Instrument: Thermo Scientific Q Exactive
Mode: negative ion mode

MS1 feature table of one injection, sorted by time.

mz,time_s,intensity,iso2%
125.900,657,3.2e5,-
141.070,657,2.1e5,-
90.019,658,5.8e5,-
184.998,658,3.9e5,-
175.047,658,2.0e5,-
244.978,658,1.8e5,-
116.112,659,3.9e5,-
248.196,659,2.0e5,-
116.031,660,3.5e5,-
212.093,661,4.1e5,-
116.113,661,3.0e5,-
185.172,661,1.9e5,-
87.009,662,5.1e5,-
91.031,663,3.5e5,-
167.997,663,1.9e5,-
117.038,664,4.6e5,-
119.017,665,7.4e5,-
248.199,666,2.2e5,-
75.009,667,8.2e5,-
126.905,667,4.7e5,-
125.900,667,3.5e5,-
381.135,667,2.9e5,-
184.979,667,2.7e5,-
366.151,667,2.1e5,-
91.031,668,5.3e5,-
145.030,668,3.0e5,-
119.017,669,7.5e5,-
116.973,669,3.2e5,-
247.950,669,2.2e5,-
91.031,670,5.3e5,-
115.076,670,6.3e5,-
87.009,671,5.7e5,-
196.054,671,1.2e6,-
185.158,671,9.2e5,-
201.071,671,2.6e5,-
184.978,673,2.7e5,-
128.072,673,3.8e5,-
244.972,673,3.4e5,-
221.157,673,3.3e5,-
273.053,673,4.2e5,-
389.121,673,5.9e5,-
244.974,673,5.1e5,-
106.041,673,3.7e5,-
245.223,673,3.6e5,-
223.056,673,3.4e5,-
247.947,673,2.6e5,-
215.033,673,2.6e5,-
459.136,673,2.5e5,-
187.061,673,2.2e5,-
437.154,674,8.0e5,-
75.009,674,8.6e5,-
119.017,674,7.2e5,-
91.031,674,6.2e5,-
116.973,674,3.4e5,-
247.082,674,2.6e5,-
248.196,674,2.5e5,-
285.002,675,5.3e5,-
126.905,675,4.8e5,-
106.041,675,4.5e5,-
393.142,675,3.7e5,-
221.160,675,2.6e5,-
207.081,675,2.3e5,-
92.063,675,2.3e5,-
141.072,675,1.8e5,-
202.072,675,3.5e5,-
165.040,675,6.3e5,-
125.900,675,3.7e5,-
101.061,676,4.0e5,-
197.055,676,2.6e5,-
186.080,676,1.9e5,-
220.949,676,3.0e5,-
247.948,676,2.5e5,-
156.030,676,1.8e5,-
184.995,676,9.6e5,-
140.963,676,2.0e5,-
131.044,677,3.9e5,-
220.946,677,2.6e5,-
92.006,677,2.1e5,-
144.067,677,1.8e5,-
370.157,677,1.5e6,-
75.000,677,4.9e5,-
125.900,677,3.9e5,-
245.220,677,5.2e5,-
101.061,677,4.5e5,-
233.103,677,2.8e5,-
92.062,677,2.6e5,-
148.044,677,2.4e5,-
141.070,677,2.1e5,-
195.138,677,1.8e5,-
244.978,678,4.4e5,-
392.150,678,2.5e5,-
243.091,678,1.8e5,-
143.024,678,1.0e6,-
166.062,678,7.7e5,-
101.024,678,4.2e5,-
184.981,678,3.4e5,-
203.056,678,3.4e5,-
182.066,678,2.0e5,-
154.062,678,1.5e6,-
89.043,678,1.3e6,-
